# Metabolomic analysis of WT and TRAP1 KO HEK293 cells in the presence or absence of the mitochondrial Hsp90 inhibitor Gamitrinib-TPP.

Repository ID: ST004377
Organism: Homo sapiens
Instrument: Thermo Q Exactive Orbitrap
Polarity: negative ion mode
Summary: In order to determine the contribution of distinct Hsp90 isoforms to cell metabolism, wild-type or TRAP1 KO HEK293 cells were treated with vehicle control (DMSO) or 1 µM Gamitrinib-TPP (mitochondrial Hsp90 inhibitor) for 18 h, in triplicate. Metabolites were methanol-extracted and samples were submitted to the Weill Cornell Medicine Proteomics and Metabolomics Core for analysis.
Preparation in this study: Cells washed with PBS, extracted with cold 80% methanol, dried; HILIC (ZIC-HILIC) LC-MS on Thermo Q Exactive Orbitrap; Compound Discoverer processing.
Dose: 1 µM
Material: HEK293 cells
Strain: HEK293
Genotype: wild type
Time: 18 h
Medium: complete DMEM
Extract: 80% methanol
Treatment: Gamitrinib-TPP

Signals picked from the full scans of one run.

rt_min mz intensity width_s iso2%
8.11 115.021 2.0e5 17 -
8.11 179.056 1.7e5 13 -
8.11 261.047 1.3e5 14 -
8.11 217.012 8.6e4 12 -
8.11 133.031 8.5e4 19 -
8.11 335.034 6.0e4 22 -
8.11 148.980 4.6e4 14 -
8.11 250.145 2.5e4 9 -
8.13 185.012 6.4e4 14 -
8.13 373.061 4.0e4 14 -
8.13 276.992 3.2e4 19 -
8.13 300.112 2.5e4 10 -
8.13 173.007 2.4e4 13 -
8.15 146.983 1.2e5 19 -
8.15 187.002 1.1e5 18 -
8.15 343.050 7.7e4 17 -
8.15 359.027 4.9e4 15 -
8.15 248.973 4.8e4 20 -
8.15 210.932 4.7e4 40 -
8.15 114.024 4.6e4 8 -
8.15 262.990 4.0e4 17 -
8.15 291.057 3.5e4 10 -
8.15 281.249 2.3e4 31 -
8.17 231.036 2.4e5 21 -
8.17 253.031 1.8e5 19 -
8.17 247.014 1.8e5 19 -
8.17 89.029 1.3e5 10 -
8.17 157.012 1.1e5 21 -
8.17 89.015 8.0e4 8 -
8.17 71.014 7.8e4 17 -
8.17 277.024 7.7e4 14 -
8.17 395.042 5.7e4 22 -
8.17 233.034 3.4e4 22 -
8.17 360.990 3.2e4 25 -
8.17 182.046 2.6e4 35 -
8.17 275.013 2.5e4 19 -
8.17 263.044 2.4e4 9 -
8.19 89.047 2.4e5 9 -
8.19 89.003 2.4e5 10 -
8.19 211.020 8.3e4 21 -
8.19 136.052 3.6e4 13 -
8.19 293.023 3.6e4 21 -
8.19 336.899 3.5e4 21 -
8.19 155.010 3.1e4 60 -
8.19 162.031 3.1e4 31 -
8.19 425.053 3.0e4 15 -
8.19 119.039 2.7e4 36 -
8.19 221.025 2.5e4 30 -
8.19 315.037 2.3e4 9 -
8.22 174.002 2.8e5 12 -
8.22 124.004 9.1e4 32 -
8.22 162.023 3.8e4 13 -
8.22 411.020 3.3e4 12 -
8.22 477.045 2.8e4 23 -
8.22 108.020 2.3e4 57 -
8.24 329.017 6.3e4 22 -
8.26 103.040 2.7e5 179 -
8.26 146.046 1.4e5 18 -
8.26 313.040 1.2e5 23 -
8.26 387.027 1.2e5 31 -
8.26 529.038 4.2e4 16 -
8.26 469.030 3.9e4 22 -
8.28 225.995 4.8e4 21 -
8.28 148.970 3.7e4 18 -
8.28 302.948 3.0e4 23 -
8.28 421.002 2.4e4 13 -
8.28 153.947 2.3e4 45 -
8.30 119.947 1.1e5 23 -
8.30 296.074 3.2e4 11 -
8.30 229.083 2.6e4 8 -
8.30 129.976 2.3e4 13 -
8.33 146.082 6.8e4 16 -
8.33 219.978 3.4e4 20 -
8.33 147.963 2.6e4 13 -
8.35 235.954 1.4e5 30 -
8.35 101.981 8.8e4 21 -
8.35 141.023 7.7e4 18 -
8.35 545.014 3.8e4 16 -
8.35 121.944 2.9e4 17 -
8.35 359.015 2.5e4 17 -
8.35 286.003 2.4e4 18 -
8.35 145.971 2.4e4 13 -
8.35 552.999 2.3e4 11 -
8.37 365.032 1.6e5 21 -
8.37 447.035 9.5e4 17 -
8.37 463.012 6.1e4 22 -
8.37 115.023 3.5e4 74 -
8.37 141.025 3.1e4 17 -
8.37 249.956 2.9e4 20 -
8.37 269.013 2.9e4 19 -
8.37 400.999 2.8e4 20 -
8.37 256.996 2.6e4 18 -
8.37 314.928 2.5e4 17 -
8.37 338.999 2.3e4 14 -
8.37 301.981 2.2e4 20 -
8.39 283.029 2.9e5 23 12
8.39 263.013 1.3e5 31 -
8.39 381.010 1.1e5 22 -
8.39 162.940 2.9e4 16 -
8.39 368.977 2.7e4 56 -
